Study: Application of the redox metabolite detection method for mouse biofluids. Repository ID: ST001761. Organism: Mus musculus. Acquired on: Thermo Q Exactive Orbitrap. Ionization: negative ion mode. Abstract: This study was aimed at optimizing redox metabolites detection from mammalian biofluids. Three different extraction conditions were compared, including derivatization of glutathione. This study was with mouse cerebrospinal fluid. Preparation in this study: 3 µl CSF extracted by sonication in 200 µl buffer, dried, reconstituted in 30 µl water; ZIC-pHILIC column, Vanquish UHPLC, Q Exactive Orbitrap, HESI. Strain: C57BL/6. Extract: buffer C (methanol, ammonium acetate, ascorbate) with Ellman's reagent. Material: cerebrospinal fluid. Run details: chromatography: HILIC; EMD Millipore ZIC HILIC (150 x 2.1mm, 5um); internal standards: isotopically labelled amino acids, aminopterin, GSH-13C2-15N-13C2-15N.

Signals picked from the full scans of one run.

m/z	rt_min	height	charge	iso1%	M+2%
129.092	14.53	1.6e5	-	-	-
169.087	14.55	3.5e4	-	-	-
257.981	14.58	6.6e5	-	-	-
115.004	14.58	3.4e5	-	-	-
351.057	14.58	2.7e5	-	-	-
426.938	14.58	2.5e5	-	-	-
259.984	14.58	2.1e5	-	-	-
332.062	14.58	1.7e5	-	-	-
138.986	14.58	1.3e5	-	-	-
416.947	14.58	1.0e5	-	-	-
276.987	14.58	8.5e4	-	-	-
96.977	14.58	8.1e4	-	-	-
364.991	14.58	6.8e4	-	-	-
321.985	14.58	6.2e4	-	-	-
350.975	14.58	5.7e4	-	-	-
253.002	14.58	3.7e4	-	-	-
135.030	14.60	3.4e5	-	-	-
213.982	14.63	7.2e5	1	9	-
111.009	14.65	1.8e5	-	-	-
381.970	14.68	4.3e5	1	15	9
173.958	14.68	3.8e4	-	-	-
259.984	14.70	7.2e4	-	-	-
306.985	14.70	8.1e5	1	14	-
257.981	14.70	3.6e5	-	-	-
351.057	14.70	2.7e5	-	-	-
426.938	14.70	1.4e5	-	-	-
332.062	14.70	1.0e5	-	-	-
195.086	14.70	8.2e4	-	-	-
131.083	14.70	7.2e4	-	-	-
260.992	14.70	6.3e4	-	-	-
364.991	14.70	5.8e4	-	-	-
416.947	14.70	5.5e4	-	-	-
205.095	14.70	4.4e4	-	-	-
278.999	14.70	4.0e4	-	-	-
173.104	14.73	3.3e5	-	-	-
432.942	14.73	8.4e4	1	19	-
444.948	14.73	7.0e4	-	-	-
351.058	14.75	2.4e5	-	-	-
454.924	14.75	5.0e4	-	-	-
245.954	14.75	4.5e4	-	-	-
183.113	14.78	2.1e5	-	-	-
412.955	14.80	3.5e5	-	-	-
378.988	14.80	3.0e5	-	-	-
411.964	14.80	7.0e5	-	-	-
152.989	14.80	6.3e5	-	-	-
135.971	14.80	6.0e5	-	-	-
332.063	14.80	5.3e5	1	11	-
351.057	14.80	4.9e5	1	14	-
135.030	14.80	4.7e5	-	-	-
138.986	14.80	4.1e5	-	-	-
260.993	14.80	4.0e5	-	-	-
129.019	14.80	3.3e5	-	-	-
229.987	14.80	2.9e5	-	-	-
276.987	14.80	2.8e5	-	-	-
110.991	14.80	2.1e5	-	-	-
350.976	14.80	1.9e5	-	-	-
373.039	14.80	1.9e5	-	-	-
321.985	14.80	1.8e5	-	-	-
364.991	14.80	1.6e5	-	-	-
275.013	14.80	1.6e5	-	-	-
362.993	14.80	1.3e5	-	-	-
416.948	14.80	1.3e5	1	16	-
277.996	14.80	1.1e5	-	-	-
278.999	14.80	1.1e5	-	-	-
592.980	14.80	9.6e4	-	-	-
365.993	14.80	9.0e4	-	-	-
302.052	14.80	9.0e4	-	-	-
398.957	14.80	8.2e4	-	-	-
261.980	14.80	8.2e4	-	-	-
197.007	14.80	8.1e4	-	-	-
167.976	14.80	7.9e4	-	-	-
367.052	14.80	7.1e4	-	-	-
122.991	14.80	6.5e4	-	-	-
253.002	14.80	5.4e4	-	-	-
365.975	14.80	5.2e4	-	-	-
275.979	14.80	4.9e4	-	-	-
168.984	14.80	4.7e4	-	-	-
171.988	14.80	4.5e4	-	-	-
303.974	14.80	3.8e4	-	-	-
113.061	14.80	3.8e4	-	-	-
220.147	14.80	3.8e4	-	-	-
76.970	14.83	1.9e5	-	-	-
413.959	14.83	7.8e4	-	-	-
127.004	14.83	7.7e4	-	-	-
379.992	14.83	6.1e4	-	-	-
205.095	14.85	4.0e4	-	-	-
143.108	14.93	5.8e5	-	-	-
117.019	14.93	2.0e5	-	-	-
99.009	14.93	1.3e5	-	-	-
570.998	14.95	8.0e5	-	-	-
152.989	14.95	7.6e5	-	-	-
138.986	14.95	6.3e5	-	-	-
260.993	14.95	6.3e5	-	-	-
276.987	14.95	4.8e5	-	-	-
135.030	14.95	4.2e5	-	-	-
321.985	14.95	4.1e5	-	-	-
229.986	14.95	3.9e5	-	-	-
115.076	14.95	3.9e5	-	-	-
138.020	14.95	3.1e5	-	-	-
332.062	14.95	2.8e5	-	-	-
110.991	14.95	2.8e5	-	-	-
364.991	14.95	2.7e5	-	-	-
350.976	14.95	2.1e5	-	-	-
416.947	14.95	2.1e5	-	-	-
277.996	14.95	2.0e5	-	-	-
362.993	14.95	1.8e5	-	-	-
177.029	14.95	1.6e5	-	-	-
275.013	14.95	1.6e5	-	-	-
428.932	14.95	1.4e5	-	-	-
398.956	14.95	1.2e5	-	-	-
278.998	14.95	1.2e5	-	-	-
365.993	14.95	1.1e5	-	-	-
122.991	14.95	8.4e4	-	-	-
123.999	14.95	7.6e4	-	-	-
302.052	14.95	6.9e4	-	-	-
373.039	14.95	6.9e4	-	-	-
185.969	14.95	6.8e4	-	-	-
365.975	14.95	6.1e4	-	-	-
184.961	14.95	6.0e4	-	-	-
185.118	14.95	4.2e4	-	-	-
169.087	14.95	4.1e4	-	-	-
343.967	14.95	3.8e4	-	-	-
194.082	15.00	3.7e4	-	-	-
416.947	15.05	6.0e4	-	-	-
364.991	15.05	5.8e4	-	-	-
389.476	15.05	1.3e5	-	-	-
253.002	15.05	3.6e4	-	-	-
257.981	15.08	5.7e5	1	12	30
426.937	15.08	4.8e5	1	13	13
351.057	15.08	4.4e5	1	13	-
332.063	15.08	3.8e5	1	12	-
135.030	15.08	3.6e5	-	-	-
570.998	15.08	3.1e5	1	21	-
359.043	15.08	2.9e5	-	-	-
260.992	15.08	1.5e5	1	11	-
373.039	15.08	1.1e5	-	-	-
276.987	15.08	9.5e4	-	-	-
138.986	15.08	8.9e4	-	-	-
110.991	15.08	7.3e4	-	-	-
779.962	15.08	7.3e4	1	34	33
96.977	15.08	7.2e4	-	-	-
229.986	15.08	7.2e4	-	-	-
278.998	15.08	6.9e4	-	-	-
358.047	15.08	6.4e4	-	-	-
362.993	15.08	6.0e4	-	-	-
350.976	15.08	5.5e4	-	-	-
275.013	15.08	5.5e4	-	-	-
302.052	15.08	5.4e4	-	-	-
321.985	15.08	5.2e4	-	-	-
367.052	15.08	4.5e4	-	-	-
91.040	15.08	4.2e4	-	-	-
398.956	15.08	3.9e4	-	-	-
365.975	15.08	3.7e4	-	-	-
304.068	15.08	3.6e4	-	-	-
365.993	15.08	3.5e4	-	-	-
115.076	15.15	3.7e5	-	-	-
244.906	15.18	5.0e4	-	-	-
115.004	15.20	4.0e5	-	-	-
257.981	15.20	3.6e5	1	14	-
351.057	15.20	3.4e5	1	12	-
426.937	15.20	2.0e5	1	15	-
570.998	15.20	1.9e5	-	-	-
332.063	15.20	1.7e5	-	-	-
259.984	15.20	1.2e5	-	-	-
260.992	15.20	1.0e5	-	-	-
175.033	15.20	7.9e4	-	-	-
278.998	15.20	6.1e4	-	-	-
364.991	15.20	5.8e4	1	37	-
373.039	15.20	5.4e4	-	-	-
416.947	15.20	4.8e4	-	-	-
367.052	15.20	4.5e4	-	-	-
275.013	15.20	3.7e4	-	-	-
302.052	15.20	3.6e4	-	-	-
74.994	15.23	5.1e4	-	-	-
355.042	15.25	3.7e4	-	-	-
76.970	15.25	1.9e5	-	-	-
89.024	15.28	3.4e5	-	-	-
117.019	15.30	1.8e5	-	-	-
90.971	15.33	2.1e5	-	-	-
141.002	15.33	4.8e4	-	-	-
134.047	15.33	3.7e4	-	-	-
306.985	15.35	7.8e5	1	12	8
257.981	15.35	2.8e5	1	19	-
570.998	15.35	2.1e5	-	-	-
426.937	15.35	2.1e5	-	-	-
332.063	15.35	1.5e5	1	15	-
259.984	15.35	9.8e4	-	-	-
260.993	15.35	7.6e4	-	-	-
416.947	15.35	5.8e4	-	-	-
364.991	15.35	5.0e4	1	38	-
278.999	15.35	4.5e4	-	-	-
276.987	15.35	3.8e4	-	-	-
115.004	15.35	3.6e5	-	-	-
351.057	15.35	3.1e5	-	-	-
155.993	15.35	5.3e4	-	-	-
350.976	15.35	4.2e4	-	-	-
275.013	15.35	4.0e4	-	-	-
155.000	15.35	4.0e4	-	-	-
122.968	15.38	1.5e5	-	-	-
143.108	15.45	5.8e5	-	-	-
99.009	15.45	1.3e5	-	-	-
332.063	15.45	5.4e4	-	-	-
426.938	15.45	4.2e4	-	-	-
135.030	15.48	4.0e5	-	-	-
80.965	15.48	1.7e5	-	-	-
96.977	15.56	6.3e4	-	-	-
89.024	15.58	3.5e5	-	-	-
115.076	15.58	3.3e5	-	-	-
105.019	15.58	1.8e5	-	-	-
363.977	15.58	7.2e4	-	-	-
184.968	15.58	5.0e4	-	-	-
96.977	15.63	6.9e4	-	-	-
260.993	15.66	3.5e4	-	-	-
426.937	15.68	7.9e4	1	24	-
570.998	15.68	4.9e4	-	-	-
259.985	15.68	4.9e4	-	-	-
306.985	15.68	4.0e5	1	13	8
115.004	15.68	2.9e5	-	-	-
351.057	15.68	2.2e5	-	-	-
257.982	15.68	1.6e5	-	-	-
332.063	15.68	1.3e5	-	-	-
278.999	15.68	3.8e4	-	-	-
90.971	15.71	1.9e5	-	-	-
334.896	15.71	4.1e4	-	-	-
169.087	15.73	3.6e4	-	-	-
222.915	15.76	1.8e5	-	-	-
94.993	15.78	2.1e5	-	-	-
246.930	15.81	5.8e4	-	-	-
173.958	15.81	3.6e4	-	-	-
154.947	15.83	1.0e5	-	-	-
257.981	15.83	8.9e4	-	-	-
396.970	15.83	3.7e4	-	-	-
140.978	15.88	1.3e5	-	-	-
129.019	15.93	2.4e5	-	-	-
117.019	15.93	2.0e5	-	-	-
257.982	15.95	4.5e4	-	-	-
89.024	15.96	3.7e5	-	-	-
135.030	15.96	3.6e5	-	-	-
111.009	15.96	1.9e5	1	9	-
99.009	15.96	1.3e5	-	-	-
425.971	15.96	5.1e4	-	-	-
143.108	15.98	5.9e5	-	-	-
145.123	15.98	3.7e4	-	-	-
96.977	16.01	6.0e4	-	-	-
101.061	16.08	1.7e5	-	-	-
228.992	16.08	1.2e5	1	8	-
129.019	16.11	2.2e5	-	-	-
90.971	16.11	2.1e5	-	-	-
110.025	16.11	1.9e5	-	-	-
93.035	16.11	1.7e5	-	-	-
80.965	16.11	1.6e5	-	-	-
109.041	16.16	5.4e4	-	-	-
135.030	16.18	3.4e5	-	-	-
229.987	16.18	4.8e4	-	-	-
177.029	16.18	4.4e4	-	-	-
180.958	16.21	7.2e4	-	-	-
115.076	16.26	3.6e5	-	-	-
326.052	16.28	3.7e4	-	-	-
123.056	16.28	3.7e4	-	-	-
100.986	16.31	2.0e5	-	-	-
177.029	16.31	6.3e4	-	-	-
351.057	16.31	5.1e4	-	-	-
332.063	16.31	4.2e4	-	-	-
321.985	16.33	4.3e4	-	-	-
257.981	16.33	4.1e5	1	14	8
260.993	16.33	7.9e4	-	-	-
138.986	16.33	6.6e4	-	-	-
276.987	16.33	5.6e4	-	-	-
277.995	16.33	4.1e4	-	-	-
135.030	16.36	3.7e5	-	-	-
92.022	16.39	5.9e4	-	-	-
94.993	16.44	2.5e5	-	-	-
147.030	16.49	1.8e5	-	-	-
96.977	16.49	7.0e4	-	-	-
94.993	16.54	2.6e5	-	-	-
169.087	16.54	3.9e4	-	-	-
257.982	16.56	4.3e5	1	12	-
351.057	16.56	2.2e5	-	-	-
426.937	16.56	2.0e5	-	-	-
570.998	16.56	1.4e5	-	-	-
332.063	16.56	1.1e5	-	-	-
260.993	16.56	8.6e4	-	-	-
138.986	16.56	8.1e4	-	-	-
364.991	16.56	6.1e4	-	-	-
229.987	16.56	4.2e4	-	-	-
278.999	16.56	4.1e4	-	-	-
304.978	16.61	4.9e4	-	-	-
258.977	16.64	1.0e5	-	-	-
93.019	16.64	4.2e4	-	-	-
257.981	16.69	7.6e5	1	15	6
135.030	16.69	3.8e5	1	4	-
791.944	16.69	2.3e5	-	-	-
364.991	16.69	1.9e5	1	22	-
260.993	16.69	1.2e5	-	-	-
321.985	16.69	9.7e4	-	-	-
276.987	16.69	9.0e4	-	-	-
229.986	16.69	8.1e4	-	-	-
398.967	16.69	5.2e4	-	-	-
277.995	16.69	4.8e4	1	21	-
417.950	16.69	3.5e4	-	-	-
94.993	16.71	2.7e5	-	-	-
138.020	16.71	2.1e5	-	-	-
121.030	16.74	3.0e5	-	-	-
305.978	16.74	5.4e4	-	-	-
294.912	16.74	4.6e4	-	-	-
89.024	16.76	3.5e5	-	-	-
110.025	16.76	1.8e5	-	-	-
259.984	16.79	6.2e5	-	-	-
169.992	16.79	5.2e5	-	-	-
350.976	16.79	4.7e5	-	-	-
364.991	16.79	3.7e5	1	14	6
138.986	16.79	2.8e5	-	-	-
303.974	16.79	2.8e5	-	-	-
229.986	16.79	1.8e5	-	-	-
111.009	16.79	1.6e5	-	-	-
321.985	16.79	1.6e5	-	-	-
110.991	16.79	1.6e5	-	-	-
277.995	16.79	1.1e5	-	-	-
106.996	16.79	6.5e4	-	-	-
275.979	16.79	5.8e4	-	-	-
98.743	16.79	5.6e4	-	-	-
261.980	16.79	4.7e4	-	-	-
93.018	16.79	3.9e4	-	-	-
398.956	16.79	3.5e4	-	-	-
426.937	16.81	3.1e5	1	24	13
416.947	16.81	2.0e5	-	-	-
260.993	16.81	1.6e5	1	12	10
276.987	16.81	1.2e5	-	-	-
410.960	16.81	8.6e4	1	18	-
362.994	16.81	8.2e4	-	-	-
278.998	16.81	4.7e4	-	-	-
365.975	16.81	3.9e4	-	-	-
115.004	16.81	3.6e5	-	-	-
570.998	16.81	3.3e5	1	21	-
332.063	16.81	2.8e5	-	-	-
152.989	16.81	2.6e5	-	-	-
351.057	16.81	2.6e5	-	-	-
591.944	16.81	2.2e5	1	16	7
213.982	16.81	1.2e5	-	-	-
275.013	16.81	9.2e4	-	-	-
352.971	16.81	5.2e4	-	-	-
185.969	16.81	3.9e4	-	-	-
302.052	16.81	3.9e4	-	-	-
438.929	16.84	9.6e4	-	-	-
351.979	16.84	7.6e4	1	29	-
478.921	16.84	4.7e4	-	-	-
220.147	16.84	4.0e4	-	-	-
174.984	16.84	3.6e4	-	-	-
372.957	16.86	1.0e5	-	-	-
257.969	16.86	1.1e5	-	-	-
93.019	16.86	3.7e4	-	-	-
89.024	16.91	3.5e5	-	-	-
117.019	16.91	1.9e5	-	-	-
229.987	16.91	5.3e4	-	-	-
111.020	16.91	3.7e4	-	-	-
257.982	16.96	7.6e5	1	10	9
115.004	16.96	3.7e5	-	-	-
396.970	16.96	3.5e5	-	-	-
332.063	16.96	2.8e5	-	-	-
426.938	16.96	2.7e5	1	15	-
570.998	16.96	2.0e5	-	-	-
213.982	16.96	1.9e5	-	-	-
591.944	16.96	1.9e5	1	22	-
260.993	16.96	1.4e5	-	-	-
138.986	16.96	1.2e5	-	-	-
410.960	16.96	1.0e5	-	-	-
229.987	16.96	9.1e4	-	-	-
362.994	16.96	7.8e4	-	-	-
276.987	16.96	7.7e4	-	-	-
321.985	16.96	6.8e4	-	-	-
275.013	16.96	5.6e4	-	-	-
398.956	16.96	5.3e4	-	-	-
547.953	16.96	5.2e4	-	-	-
277.995	16.96	4.7e4	-	-	-
94.993	16.99	3.2e5	-	-	-
790.942	17.01	4.3e5	1	35	21
135.030	17.06	3.5e5	-	-	-
570.998	17.08	1.1e5	1	28	-
591.944	17.08	1.0e5	-	-	-
332.063	17.08	9.7e4	-	-	-
351.057	17.08	7.8e4	-	-	-
154.960	17.11	1.1e5	-	-	-
229.976	17.13	1.4e5	-	-	-
328.925	17.14	1.8e5	-	-	-
96.977	17.19	6.2e4	-	-	-
170.010	17.19	4.3e4	-	-	-
396.970	17.21	7.5e4	-	-	-
426.955	17.21	6.3e4	-	-	-
260.993	17.21	3.9e4	-	-	-
94.993	17.24	3.0e5	-	-	-
89.024	17.34	3.4e5	-	-	-
135.030	17.34	3.3e5	1	6	-
365.993	17.36	1.4e5	-	-	-
117.019	17.37	1.8e5	-	-	-
115.076	17.39	3.1e5	-	-	-
790.942	17.44	7.6e4	-	-	-
293.176	17.47	1.1e5	-	-	-
406.903	17.47	9.7e4	-	-	-
155.000	17.49	3.6e4	-	-	-
168.961	17.52	3.6e4	-	-	-
